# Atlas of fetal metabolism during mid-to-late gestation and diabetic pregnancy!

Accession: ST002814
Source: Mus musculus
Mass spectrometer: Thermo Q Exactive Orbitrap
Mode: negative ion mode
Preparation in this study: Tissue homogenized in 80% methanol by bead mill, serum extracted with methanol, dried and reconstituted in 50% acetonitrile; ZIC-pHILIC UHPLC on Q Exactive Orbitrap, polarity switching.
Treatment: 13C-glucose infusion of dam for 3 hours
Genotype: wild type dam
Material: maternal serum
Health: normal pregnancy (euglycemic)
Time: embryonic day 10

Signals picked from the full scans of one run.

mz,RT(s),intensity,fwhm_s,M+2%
250.036,260,9.1e4,155,-
188.060,260,8.0e4,25,-
193.061,260,7.4e4,32,-
192.066,260,5.9e4,25,-
174.039,260,5.6e4,32,-
381.202,260,4.4e4,154,-
130.930,260,3.9e4,141,-
180.012,260,3.8e4,28,-
238.043,260,3.0e4,22,-
236.092,260,2.7e4,19,-
189.056,263,2.8e5,25,51
92.056,263,1.6e5,25,-
197.030,263,1.6e5,32,-
90.035,263,1.4e5,32,-
90.048,263,1.0e5,29,-
245.138,263,9.8e4,48,-
358.150,263,8.0e4,22,-
110.034,263,7.4e4,35,-
291.995,263,7.2e4,29,-
359.123,263,7.0e4,51,-
183.101,263,5.9e4,48,-
130.080,263,5.8e4,19,-
162.021,263,5.5e4,29,-
232.923,263,4.5e4,58,-
125.023,263,4.1e4,35,-
174.076,263,4.0e4,32,-
184.951,263,4.0e4,32,-
92.037,263,3.9e4,29,-
279.038,263,3.9e4,29,-
246.080,263,3.8e4,32,-
273.984,263,3.4e4,22,-
223.038,263,3.4e4,29,-
310.129,263,3.1e4,53,-
208.933,263,3.0e4,25,-
142.086,263,3.0e4,44,-
185.055,263,2.8e4,32,-
114.935,263,2.6e4,177,-
243.086,263,2.0e4,132,-
288.985,266,3.9e5,29,8
235.081,266,3.4e5,38,-
172.956,266,3.4e5,32,-
226.082,266,2.4e5,32,-
89.029,266,2.1e5,29,-
236.084,266,1.7e5,38,-
172.060,266,1.7e5,29,-
89.030,266,1.2e5,16,-
183.027,266,1.2e5,41,-
387.076,266,1.0e5,19,-
287.988,266,8.9e4,29,-
238.091,266,8.5e4,32,-
192.032,266,7.6e4,25,-
192.997,266,4.8e4,35,-
343.062,266,4.5e4,25,-
185.025,266,4.3e4,29,-
241.101,266,4.0e4,35,-
375.021,266,3.8e4,26,-
223.096,266,3.8e4,45,-
211.007,266,3.1e4,25,-
409.112,266,2.6e4,19,-
130.095,266,2.5e4,29,-
233.102,266,2.3e4,29,-
193.107,266,2.2e4,226,-
170.995,270,2.7e5,121,-
324.165,270,2.4e5,16,-
135.030,270,2.4e5,29,-
173.055,270,2.0e5,60,-
92.043,270,2.0e5,25,-
291.088,270,1.5e5,19,-
92.022,270,1.3e5,16,-
130.046,270,1.2e5,19,-
304.051,270,1.1e5,19,-
181.016,270,8.6e4,19,-
92.057,270,7.9e4,38,-
238.107,270,6.5e4,179,-
253.037,270,6.3e4,19,-
154.946,270,5.7e4,35,-
229.047,270,4.8e4,16,-
78.994,270,4.8e4,22,-
118.049,270,4.1e4,32,-
374.155,270,3.5e4,19,-
363.176,270,3.3e4,13,-
130.076,270,2.9e4,38,-
244.118,270,2.4e4,54,-
199.027,270,2.2e4,25,-
347.110,270,2.2e4,28,-
297.044,270,2.0e4,13,-
207.076,273,1.3e5,19,-
197.021,273,1.3e5,19,-
147.028,273,1.3e5,28,-
219.076,273,1.3e5,29,-
130.102,273,1.2e5,22,-
213.112,273,1.1e5,35,-
230.113,273,1.1e5,35,-
270.101,273,9.3e4,32,-
130.090,273,5.9e4,41,-
151.006,273,4.8e4,19,-
172.006,273,3.9e4,26,-
173.956,273,3.7e4,41,-
130.092,273,3.6e4,35,-
377.133,273,3.4e4,29,-
187.023,273,3.3e4,19,-
121.057,273,3.1e4,29,-
219.088,273,3.0e4,32,-
130.065,273,2.8e4,35,-
107.049,273,2.6e4,51,-
291.039,273,2.6e4,25,-
153.996,273,2.5e4,16,-
122.071,273,2.4e4,19,-
154.061,273,2.2e4,22,-
165.031,273,2.0e4,32,-
160.096,276,2.1e5,35,-
202.107,276,2.0e5,41,-
158.117,276,1.7e5,35,-
264.108,276,1.6e5,35,-
161.044,276,1.2e5,35,-
74.023,276,1.1e5,35,-
159.028,276,9.8e4,26,-
301.999,276,7.5e4,16,-
144.974,276,6.9e4,50,-
115.002,276,6.8e4,13,-
208.071,276,5.4e4,32,-
148.006,276,3.9e4,29,-
220.118,276,3.8e4,29,-
166.060,276,3.3e4,60,-
169.016,276,3.2e4,16,-
193.041,276,3.2e4,19,-
94.969,276,3.1e4,120,-
217.051,276,2.9e4,16,-
184.097,276,2.8e4,35,-
337.075,276,2.4e4,28,-
211.096,276,2.2e4,38,-
119.033,279,4.6e5,48,-
306.057,279,2.0e5,19,-
130.070,279,1.3e5,35,-
308.072,279,1.1e5,19,-
130.126,279,9.6e4,25,-
348.090,279,9.1e4,35,-
130.091,279,8.5e4,38,-
131.083,279,3.7e4,41,-
200.103,279,3.4e4,35,-
142.994,279,3.0e4,35,-
70.242,279,2.6e4,19,-
306.118,283,1.6e5,16,-
217.082,283,1.4e5,35,-
256.066,283,8.6e4,22,-
293.109,283,6.4e4,19,-
334.043,283,5.1e4,32,-
444.197,283,5.0e4,35,-
250.144,283,2.4e4,126,-
393.071,283,2.3e4,35,-
102.986,283,2.0e4,13,-
130.101,286,1.3e5,32,-
200.051,286,9.6e4,16,-
130.081,286,8.3e4,35,-
328.098,286,7.4e4,12,-
124.982,286,7.3e4,19,-
336.071,286,6.7e4,38,-
123.987,286,5.1e4,25,-
218.085,286,3.7e4,32,-
280.077,286,3.3e4,16,-
298.077,286,2.9e4,22,-
265.103,286,2.7e4,12,-
169.085,286,2.1e4,47,-
161.092,286,2.1e4,12,-
210.079,286,1.9e4,47,-
355.186,286,1.4e4,19,-
273.075,289,2.1e5,28,-
201.112,289,1.4e5,41,-
300.119,289,9.2e4,28,-
259.067,289,6.7e4,22,-
251.031,289,4.8e4,22,-
339.926,289,4.3e4,22,-
101.979,289,4.0e4,22,-
179.066,289,3.8e4,22,-
220.092,289,3.4e4,32,-
239.986,289,2.8e4,16,-
181.035,289,2.6e4,22,-
130.096,289,2.4e4,22,-
148.969,289,1.9e4,12,-
170.044,289,1.4e4,16,-
178.071,292,3.6e5,31,-
236.051,292,3.3e4,28,-
176.055,292,3.1e4,28,-
213.012,292,2.9e4,22,-
185.117,292,2.4e4,63,-
379.111,292,1.8e4,16,-
313.105,292,1.5e4,19,-
250.067,295,3.8e5,25,11
241.107,295,2.3e5,35,-
310.095,295,1.4e5,38,19
373.091,295,6.9e4,28,-
233.020,295,5.9e4,19,-
188.035,295,5.4e4,22,-
304.103,295,4.3e4,28,-
157.015,295,3.9e4,28,-
148.060,295,3.1e4,82,-
260.113,295,2.9e4,28,-
100.051,295,2.6e4,25,-
147.994,295,2.2e4,13,-
189.087,295,2.0e4,22,-
131.008,295,1.8e4,12,-
283.132,295,1.7e4,22,-
156.012,298,1.2e5,31,-
406.197,298,6.3e4,16,-
313.930,298,6.0e4,28,-
267.072,298,4.9e4,34,-
182.996,298,4.7e4,16,-
153.029,298,4.2e4,25,-
322.008,298,3.9e4,19,-
218.045,298,3.8e4,31,-
342.122,298,3.7e4,25,-
237.949,298,3.5e4,28,-
100.039,298,3.4e4,40,-
272.049,298,2.4e4,13,-
117.073,298,2.0e4,19,-
328.974,298,1.8e4,13,-
256.118,298,1.7e4,25,-
175.023,298,1.6e4,19,-
174.059,298,1.5e4,25,-
169.060,298,1.3e4,16,-
134.081,298,1.2e4,16,-
144.029,301,2.0e5,25,9
288.059,301,1.3e5,16,-
278.123,301,1.3e5,28,-
317.099,301,8.7e4,28,-
341.119,301,8.6e4,22,-
126.018,301,8.4e4,25,-
266.062,301,5.6e4,19,-
236.952,301,5.6e4,31,-
190.081,301,5.3e4,25,-
279.127,301,4.5e4,25,-
203.048,301,4.3e4,31,-
209.040,301,3.7e4,19,-
374.114,301,3.1e4,13,-
137.023,301,2.9e4,53,-
231.122,301,2.8e4,28,-
284.143,301,2.7e4,25,-
392.125,301,2.6e4,13,-
300.092,301,2.6e4,22,-
127.050,301,2.2e4,22,-
231.022,301,2.1e4,13,-
233.066,301,2.1e4,16,-
495.117,301,1.6e4,16,-
225.063,304,3.0e5,22,-
414.169,304,2.2e5,19,-
199.071,304,1.7e5,22,-
320.160,304,1.4e5,19,-
216.098,304,9.7e4,22,-
203.066,304,5.9e4,25,-
265.056,304,4.9e4,19,-
140.985,304,4.6e4,78,-
279.094,304,4.4e4,16,-
203.005,304,3.6e4,25,-
524.249,304,3.1e4,13,-
134.027,304,2.9e4,22,-
631.178,304,2.7e4,87,-
148.063,304,2.3e4,19,-
436.150,304,2.3e4,13,-
189.039,308,3.8e5,22,-
429.152,308,1.2e5,16,-
407.171,308,1.0e5,16,-
283.077,308,8.5e4,16,-
176.001,308,6.3e4,22,-
209.967,308,6.1e4,13,-
116.049,308,5.3e4,28,-
818.249,308,5.1e4,19,-
377.046,308,4.8e4,13,-
254.014,308,4.8e4,16,-
184.951,308,3.9e4,100,-
225.075,308,3.8e4,28,-
241.037,308,3.8e4,19,-
70.242,308,3.8e4,34,-
230.102,308,3.3e4,25,-
316.115,308,3.2e4,38,-
217.020,308,2.6e4,25,-
182.011,308,2.1e4,19,-
280.130,308,1.8e4,22,-
304.033,308,1.8e4,13,-
329.102,308,1.6e4,28,-
237.076,308,1.3e4,28,-
199.096,311,2.2e5,34,-
298.955,311,2.1e5,13,-
425.108,311,1.9e5,19,-
182.955,311,1.2e5,139,-
284.014,311,1.2e5,16,-
130.049,311,6.9e4,37,-
313.070,311,6.0e4,16,-
145.060,311,5.9e4,25,-
136.039,311,4.7e4,25,-
204.079,311,4.5e4,28,-
336.078,311,4.4e4,25,-
132.101,311,4.2e4,28,-
145.035,311,4.0e4,28,-
142.065,311,3.6e4,22,-
158.044,311,3.1e4,44,-
221.066,311,2.8e4,22,-
365.134,311,2.7e4,31,-
359.123,311,2.4e4,25,-
199.008,314,3.0e5,25,-
126.903,314,3.0e5,22,-
182.991,314,1.5e5,37,-
387.116,314,1.3e5,16,-
80.973,314,9.5e4,12,-
347.017,314,8.7e4,22,-
157.060,314,7.7e4,31,-
102.018,314,6.9e4,34,-
344.074,314,6.9e4,15,-
570.165,314,6.6e4,88,-
478.168,314,5.7e4,12,-
226.055,314,5.0e4,19,-
203.053,314,4.2e4,40,-
125.989,314,4.2e4,22,-
403.111,314,4.0e4,15,-
416.142,314,3.9e4,15,-
346.090,314,3.5e4,12,-
379.991,314,3.5e4,47,-
343.044,314,3.4e4,25,-
346.080,314,2.7e4,25,-
342.096,314,2.5e4,12,-
447.089,314,2.5e4,15,-
815.207,314,2.4e4,31,-
389.084,317,1.2e5,22,-
199.020,317,7.3e4,25,-
613.152,317,7.3e4,104,-
199.016,317,6.3e4,40,-
399.116,317,6.2e4,25,-
125.005,317,5.4e4,31,-
184.986,317,5.4e4,167,-
124.952,317,4.4e4,22,-
124.974,317,4.3e4,28,-
437.038,317,4.3e4,31,-
547.061,317,3.8e4,15,-
124.976,317,3.3e4,22,-
124.994,317,3.2e4,28,-
215.836,317,2.7e4,15,-
121.049,317,2.5e4,25,-
185.153,317,2.3e4,120,-
162.055,317,2.0e4,16,-
132.966,317,1.7e4,53,-
166.065,317,1.3e4,44,-
198.962,320,4.2e5,15,-
199.029,320,3.9e5,31,-
199.108,320,2.2e5,15,-
199.113,320,1.8e5,15,-
199.024,320,1.6e5,31,-
259.129,320,1.1e5,34,-
244.963,320,8.8e4,344,-
399.059,320,7.7e4,15,-
137.034,320,7.1e4,34,-
199.053,320,6.7e4,22,-
199.013,320,5.5e4,19,-
429.048,320,5.2e4,31,-
459.048,320,5.1e4,15,-
403.012,320,5.0e4,15,-
425.077,320,4.3e4,22,-
224.037,320,4.2e4,31,-
511.041,320,4.1e4,31,-
167.033,320,4.0e4,28,-
437.168,320,3.9e4,34,-
832.194,320,3.7e4,19,-
422.142,320,3.3e4,34,-
277.014,320,2.9e4,40,-
114.956,320,2.5e4,120,-
367.036,320,2.3e4,12,-
377.084,320,2.2e4,25,-
387.105,320,2.1e4,15,-
113.059,320,2.0e4,123,-
154.049,320,1.8e4,22,-
407.067,323,4.3e5,25,-
410.124,323,3.6e5,37,-
75.007,323,3.2e5,37,-
621.107,323,3.1e5,22,-
80.973,323,1.7e5,22,-
477.058,323,1.7e5,18,-
569.162,323,1.5e5,87,-
183.029,323,1.5e5,25,-
503.054,323,1.4e5,25,-
225.033,323,1.3e5,34,-
485.280,323,1.2e5,34,-
406.070,323,1.1e5,22,-
298.962,323,9.7e4,15,-
643.089,323,7.4e4,28,-
441.082,323,7.1e4,34,-
443.045,323,6.5e4,34,-
78.957,323,5.6e4,37,-
163.082,323,5.0e4,19,-
163.114,323,4.7e4,19,-
293.113,323,4.5e4,31,-
236.992,323,4.4e4,37,-
599.125,323,4.3e4,19,-
125.027,323,4.0e4,28,-
99.771,323,4.0e4,22,-
821.149,323,3.7e4,19,-
376.066,323,3.7e4,25,-
637.079,323,3.4e4,15,-
102.037,323,3.2e4,256,-
163.066,323,2.9e4,19,-
337.079,323,2.8e4,22,-
547.281,323,2.8e4,34,-
131.022,323,2.7e4,37,-
